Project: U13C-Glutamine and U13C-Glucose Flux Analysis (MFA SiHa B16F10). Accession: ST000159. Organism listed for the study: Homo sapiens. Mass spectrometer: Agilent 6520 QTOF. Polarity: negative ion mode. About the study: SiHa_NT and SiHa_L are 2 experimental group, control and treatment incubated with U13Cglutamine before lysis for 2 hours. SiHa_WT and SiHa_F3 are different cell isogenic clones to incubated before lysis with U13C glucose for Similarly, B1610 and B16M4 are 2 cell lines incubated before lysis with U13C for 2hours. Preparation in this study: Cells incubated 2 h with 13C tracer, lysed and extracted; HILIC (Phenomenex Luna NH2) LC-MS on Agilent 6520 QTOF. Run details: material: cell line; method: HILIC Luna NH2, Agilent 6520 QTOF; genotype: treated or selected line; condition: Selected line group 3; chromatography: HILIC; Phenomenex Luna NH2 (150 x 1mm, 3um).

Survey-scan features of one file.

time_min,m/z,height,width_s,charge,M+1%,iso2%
5.31,194.050,1.2e3,30,-,-,-
5.31,443.150,1.2e3,8,-,-,-
5.33,374.128,2.0e3,25,-,-,-
5.34,245.128,3.1e3,51,-,-,-
5.34,483.214,3.1e3,58,-,-,-
5.34,233.092,3.0e3,55,-,-,-
5.34,282.106,1.7e3,36,-,-,-
5.34,341.127,1.4e3,21,-,-,-
5.34,331.266,1.3e3,47,-,-,-
5.34,352.143,1.2e3,11,-,-,-
5.34,391.144,1.2e3,8,-,-,-
5.36,461.180,1.3e3,44,-,-,-
5.36,275.105,1.2e3,38,-,-,-
5.38,835.549,1.3e3,10,-,-,-
5.39,875.585,1.9e3,37,-,-,-
5.39,750.543,1.1e3,33,1,53,-
5.41,150.040,4.2e3,50,-,-,-
5.41,913.629,1.5e3,21,-,-,-
5.43,564.219,1.1e3,17,-,-,-
5.44,143.107,3.3e3,53,-,-,-
5.44,407.164,1.7e3,9,-,-,-
5.44,291.100,1.2e3,29,-,-,-
5.48,372.110,2.9e3,44,-,-,-
5.48,255.117,1.2e3,17,-,-,-
5.49,844.584,1.2e3,17,-,-,-
5.51,535.220,1.5e3,8,-,-,-
5.54,360.116,2.8e3,44,-,-,-
5.56,389.146,3.5e3,4,-,-,-
5.56,322.008,1.6e3,44,-,-,-
5.56,272.100,1.4e3,7,-,-,-
5.58,301.094,3.9e3,40,-,-,-
5.59,318.119,1.4e3,6,-,-,-
5.59,116.169,1.3e3,14,-,-,-
5.63,535.215,1.4e3,13,-,-,-
5.63,341.122,1.2e3,12,-,-,-
5.63,352.082,1.2e3,6,-,-,-
5.64,131.061,1.7e3,15,-,-,-
5.64,468.153,1.3e3,10,-,-,-
5.64,131.086,1.2e3,15,-,-,-
5.64,129.159,1.2e3,13,-,-,-
5.64,346.085,1.2e3,20,-,-,-
5.66,893.590,1.7e3,115,-,-,-
5.66,285.045,1.2e3,9,-,-,-
5.68,842.588,2.9e3,89,1,61,-
5.68,221.013,1.7e3,10,-,-,-
5.68,337.063,1.6e3,27,-,-,-
5.68,876.607,1.4e3,39,1,52,-
5.69,481.078,1.4e3,40,-,-,-
5.69,564.216,1.3e3,18,-,-,-
5.69,499.290,1.2e3,19,-,-,-
5.69,268.105,1.2e3,15,-,-,-
5.69,188.032,1.2e3,28,-,-,-
5.71,386.103,2.5e3,30,-,-,-
5.71,329.101,1.7e3,17,-,-,-
5.71,325.105,1.6e3,46,-,-,-
5.73,502.200,3.1e3,48,-,-,-
5.73,174.955,1.6e3,29,-,-,-
5.74,892.588,2.5e3,148,-,-,-
5.74,869.589,1.9e3,75,-,-,-
5.74,777.574,1.6e3,61,-,-,-
5.74,127.087,1.1e3,58,-,-,-
5.76,371.111,4.2e3,45,-,-,-
5.76,345.088,3.6e3,4,-,-,-
5.76,272.103,1.4e3,35,-,-,-
5.76,291.104,1.1e3,13,-,-,-
5.78,662.236,1.4e3,8,-,-,-
5.78,1151.705,1.2e3,48,-,-,-
5.79,152.043,2.5e3,75,-,-,-
5.79,376.145,1.2e3,22,-,-,-
5.81,875.611,1.8e3,8,-,-,-
5.81,481.083,1.2e3,11,-,-,-
5.83,844.582,1.4e3,61,-,-,-
5.83,212.074,1.2e3,53,-,-,-
5.86,868.587,3.1e3,62,-,-,-
5.86,360.120,1.9e3,13,-,-,-
5.86,662.243,1.4e3,7,1,60,-
5.86,286.097,1.2e3,28,-,-,-
5.89,221.047,2.6e3,11,-,-,-
5.89,661.268,2.1e3,61,-,-,-
5.89,171.101,1.2e3,20,-,-,-
5.89,256.097,1.2e3,29,-,-,-
5.91,867.575,3.5e3,136,-,-,-
5.91,564.212,1.3e3,22,-,-,-
5.91,442.177,1.2e3,15,-,-,-
5.94,441.132,1.4e3,20,-,-,-
5.96,894.597,1.6e3,95,-,-,-
5.96,468.159,1.4e3,25,-,-,-
5.96,875.604,1.4e3,30,-,-,-
5.98,388.163,1.6e3,8,-,-,-
5.98,481.078,1.5e3,26,-,-,-
5.98,574.302,1.4e3,8,-,-,-
5.99,305.074,1.3e3,19,-,-,-
6.03,468.155,1.5e3,20,-,-,-
6.03,352.142,1.4e3,15,-,-,-
6.04,289.056,2.3e3,21,-,-,-
6.04,344.098,1.7e3,26,-,-,-
6.04,871.597,1.3e3,61,-,-,-
6.04,392.289,1.1e3,59,-,-,-
6.06,131.070,1.4e3,17,-,-,-
6.08,345.087,3.6e3,27,-,-,-
